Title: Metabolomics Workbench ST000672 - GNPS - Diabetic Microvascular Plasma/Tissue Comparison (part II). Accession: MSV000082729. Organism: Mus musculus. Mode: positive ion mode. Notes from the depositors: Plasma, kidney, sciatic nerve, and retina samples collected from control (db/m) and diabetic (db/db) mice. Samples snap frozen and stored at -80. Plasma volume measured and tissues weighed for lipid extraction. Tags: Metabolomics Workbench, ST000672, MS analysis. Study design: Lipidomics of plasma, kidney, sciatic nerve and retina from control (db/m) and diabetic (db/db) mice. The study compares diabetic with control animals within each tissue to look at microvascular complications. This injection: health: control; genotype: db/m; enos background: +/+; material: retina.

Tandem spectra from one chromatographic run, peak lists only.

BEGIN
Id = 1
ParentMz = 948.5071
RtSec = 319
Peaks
948.5080 (100)
533.2329 (60)
861.4745 (23)
503.1876 (1)
503.1633 (1)
620.2679 (1)
223.9676 (1)
888.5305 (1)
END

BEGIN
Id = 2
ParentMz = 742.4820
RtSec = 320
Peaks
742.4887 (100)
352.3564 (30)
382.2129 (18)
361.2716 (17)
601.4594 (15)
627.5253 (12)
88.1148 (8)
627.5480 (7)
601.4810 (4)
149.0182 (4)
89.1158 (2)
215.1799 (2)
740.1932 (2)
284.2280 (2)
599.4882 (2)
350.3474 (1)
203.1782 (1)
699.4837 (1)
END

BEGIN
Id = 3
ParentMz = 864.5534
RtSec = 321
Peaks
864.5559 (100)
806.5671 (28)
675.5293 (16)
184.0720 (11)
847.5599 (10)
675.5527 (6)
777.4299 (4)
725.5593 (3)
847.5262 (3)
503.1967 (2)
651.5369 (2)
725.5234 (2)
852.5557 (2)
779.4611 (1)
678.5465 (1)
493.1539 (1)
847.4510 (1)
826.6787 (1)
804.5539 (1)
679.5367 (1)
679.5855 (1)
677.5386 (1)
492.1458 (1)
269.2274 (1)
240.9872 (1)
804.4799 (1)
804.5339 (1)
675.5938 (1)
517.4711 (1)
END

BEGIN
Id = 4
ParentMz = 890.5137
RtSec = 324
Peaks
613.5178 (100)
873.5421 (21)
327.2877 (5)
END

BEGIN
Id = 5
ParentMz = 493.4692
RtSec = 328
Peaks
493.4735 (100)
102.1275 (39)
103.1316 (11)
430.3791 (9)
364.1720 (7)
420.3919 (5)
476.2921 (4)
420.3723 (3)
307.1047 (3)
420.2311 (2)
103.0866 (2)
476.4519 (2)
84.0823 (2)
149.0226 (2)
100.1148 (2)
375.3535 (2)
476.3177 (1)
475.4681 (1)
165.0903 (1)
419.2449 (1)
58.0676 (1)
392.2848 (1)
363.1775 (1)
59.0613 (1)
123.1171 (1)
476.4889 (1)
60.0845 (1)
109.1040 (1)
101.1207 (1)
88.1120 (1)
END

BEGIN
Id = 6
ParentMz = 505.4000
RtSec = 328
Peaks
505.4017 (100)
59.0637 (35)
432.3806 (20)
115.0894 (7)
123.1195 (7)
84.0820 (5)
445.3791 (5)
488.4453 (4)
432.3586 (3)
422.2457 (2)
58.0699 (2)
445.2198 (1)
366.3826 (1)
END

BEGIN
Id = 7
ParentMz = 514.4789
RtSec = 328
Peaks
514.4821 (100)
88.1137 (70)
454.3869 (34)
497.4112 (9)
354.3196 (8)
212.2360 (7)
454.3583 (7)
100.1134 (4)
497.2900 (2)
END

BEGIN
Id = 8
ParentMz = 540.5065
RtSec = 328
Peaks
540.5057 (100)
59.0632 (29)
509.2251 (8)
523.4155 (6)
88.1109 (4)
327.2076 (3)
END

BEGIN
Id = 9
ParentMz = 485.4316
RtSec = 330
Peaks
485.4273 (100)
59.0640 (31)
467.3498 (15)
452.3673 (5)
450.4347 (3)
132.1340 (2)
END

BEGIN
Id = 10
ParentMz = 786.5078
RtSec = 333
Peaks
645.4864 (100)
786.5063 (92)
601.5179 (11)
385.2723 (3)
728.5203 (3)
END

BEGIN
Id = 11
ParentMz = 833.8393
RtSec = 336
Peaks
633.5134 (100)
184.0756 (71)
185.0730 (51)
804.5459 (38)
633.5347 (11)
END

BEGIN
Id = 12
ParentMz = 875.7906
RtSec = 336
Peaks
855.5754 (100)
854.5590 (97)
184.0718 (66)
855.5421 (62)
503.2005 (48)
855.6113 (40)
788.4506 (36)
856.5853 (35)
504.1862 (34)
690.6594 (33)
690.5685 (31)
832.4263 (27)
547.2428 (20)
856.5322 (15)
854.5206 (15)
854.6030 (15)
690.6223 (9)
367.1888 (7)
END

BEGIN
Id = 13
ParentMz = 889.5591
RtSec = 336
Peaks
878.5688 (100)
889.5611 (24)
717.4838 (14)
880.5743 (13)
841.4771 (13)
881.5812 (11)
184.0723 (10)
879.5653 (9)
629.5385 (7)
882.5718 (6)
704.5568 (5)
628.5341 (2)
550.3333 (2)
882.6054 (2)
695.5063 (2)
883.5980 (2)
702.5474 (2)
704.5351 (1)
550.3173 (1)
185.0751 (1)
END

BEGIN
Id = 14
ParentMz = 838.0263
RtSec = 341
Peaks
696.5042 (100)
652.5363 (48)
695.5016 (9)
651.5343 (5)
697.5099 (4)
386.2767 (2)
385.2729 (1)
694.2800 (1)
END

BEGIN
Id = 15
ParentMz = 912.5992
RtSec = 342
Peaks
727.5624 (100)
854.5685 (56)
184.0726 (5)
726.5526 (2)
END

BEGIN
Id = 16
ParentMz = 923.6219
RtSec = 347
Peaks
836.5289 (100)
695.5051 (52)
533.5013 (40)
651.5366 (36)
532.4922 (9)
696.5126 (5)
627.5405 (4)
865.5518 (3)
865.5657 (2)
531.4822 (2)
652.5311 (2)
88.1112 (2)
724.5674 (2)
836.6156 (2)
184.0697 (1)
460.4234 (1)
END

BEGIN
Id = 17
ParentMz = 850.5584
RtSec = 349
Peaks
850.5482 (100)
695.5001 (40)
651.5319 (36)
763.4497 (15)
792.5517 (6)
184.0742 (4)
343.1947 (2)
479.1839 (1)
341.3047 (1)
832.5813 (1)
459.2106 (1)
847.8184 (1)
385.2762 (1)
END

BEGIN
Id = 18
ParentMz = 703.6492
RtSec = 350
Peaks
184.0735 (100)
685.5629 (20)
125.0007 (12)
701.3315 (9)
184.9629 (7)
184.8572 (6)
185.1684 (5)
86.0983 (4)
185.0661 (3)
166.0631 (2)
626.4880 (2)
502.4961 (2)
264.2690 (2)
104.1082 (1)
END

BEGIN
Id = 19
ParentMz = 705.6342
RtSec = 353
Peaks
184.0728 (100)
185.0758 (40)
186.0774 (18)
687.5645 (7)
124.9998 (3)
703.3250 (3)
86.0971 (1)
END

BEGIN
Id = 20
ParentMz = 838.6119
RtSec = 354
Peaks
697.5155 (100)
653.5464 (44)
387.2887 (3)
385.2741 (3)
354.2797 (2)
695.2933 (2)
835.8589 (2)
780.5516 (2)
652.5372 (2)
699.2482 (1)
651.5324 (1)
528.3067 (1)
131.0860 (1)
END

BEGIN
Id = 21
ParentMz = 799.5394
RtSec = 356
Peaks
627.5356 (100)
391.2812 (40)
392.2874 (37)
341.3055 (13)
149.0211 (11)
184.0738 (5)
647.4871 (5)
167.0323 (4)
658.5494 (4)
647.5178 (4)
279.1547 (4)
280.1651 (3)
408.3126 (2)
796.9592 (2)
361.2716 (2)
269.2199 (2)
113.1383 (1)
395.3059 (1)
764.5453 (1)
614.4943 (1)
391.2380 (1)
361.2887 (1)
616.5288 (1)
150.0278 (1)
203.1788 (1)
END

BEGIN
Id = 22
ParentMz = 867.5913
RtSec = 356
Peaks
651.5339 (100)
867.5812 (47)
780.5509 (25)
850.5614 (17)
726.5457 (6)
809.5765 (5)
184.0738 (3)
698.5224 (2)
725.5457 (2)
807.5626 (1)
END

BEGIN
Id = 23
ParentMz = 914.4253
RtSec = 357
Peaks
869.3724 (100)
914.4274 (87)
856.5826 (25)
729.5759 (7)
751.2891 (5)
633.2120 (2)
637.5579 (2)
184.0716 (2)
395.2381 (1)
897.5914 (1)
791.3320 (1)
END

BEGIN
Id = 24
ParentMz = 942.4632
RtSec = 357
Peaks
942.4624 (100)
869.3656 (7)
651.5259 (4)
723.5328 (3)
757.6071 (3)
884.5980 (3)
925.7230 (3)
74.0988 (2)
925.5344 (2)
882.4957 (2)
924.6594 (2)
924.6196 (2)
757.5732 (1)
855.5868 (1)
882.6405 (1)
855.5574 (1)
651.5802 (1)
925.5792 (1)
882.5378 (1)
756.5543 (1)
756.5853 (1)
753.5641 (1)
665.5302 (1)
184.0714 (1)
925.4224 (1)
907.5750 (1)
353.0332 (1)
759.4240 (1)
665.5647 (1)
END

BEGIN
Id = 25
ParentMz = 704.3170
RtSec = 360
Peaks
184.0735 (100)
185.0763 (26)
686.5654 (7)
702.3257 (5)
125.0000 (4)
86.0984 (2)
END

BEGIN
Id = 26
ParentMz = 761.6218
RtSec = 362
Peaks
703.5716 (100)
184.0722 (97)
185.0762 (11)
620.4666 (5)
649.5107 (3)
END

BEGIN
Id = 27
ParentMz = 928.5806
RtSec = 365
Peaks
928.5812 (100)
869.5061 (16)
745.5172 (14)
723.5380 (2)
END

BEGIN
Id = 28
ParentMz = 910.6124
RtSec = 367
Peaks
910.6053 (100)
725.5421 (40)
828.5518 (12)
184.0728 (5)
769.4819 (3)
809.5756 (2)
186.0788 (1)
645.4886 (1)
185.0775 (1)
907.6238 (1)
724.5352 (1)
865.5516 (1)
645.4625 (1)
808.5716 (1)
385.2738 (1)
850.5052 (1)
END

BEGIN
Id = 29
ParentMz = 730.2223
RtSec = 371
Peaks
184.0734 (100)
185.0761 (12)
712.5840 (3)
124.9992 (2)
END

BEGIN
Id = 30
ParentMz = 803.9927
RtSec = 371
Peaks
783.5726 (100)
782.5648 (74)
662.5186 (69)
184.0755 (57)
784.5760 (51)
759.4202 (12)
185.0793 (11)
661.5185 (8)
732.5624 (6)
618.5684 (5)
478.3470 (5)
623.4923 (4)
478.3146 (4)
367.2116 (3)
782.5277 (3)
758.5671 (3)
663.5115 (3)
663.5406 (3)
623.5162 (3)
784.5233 (2)
783.5273 (2)
367.1927 (1)
END
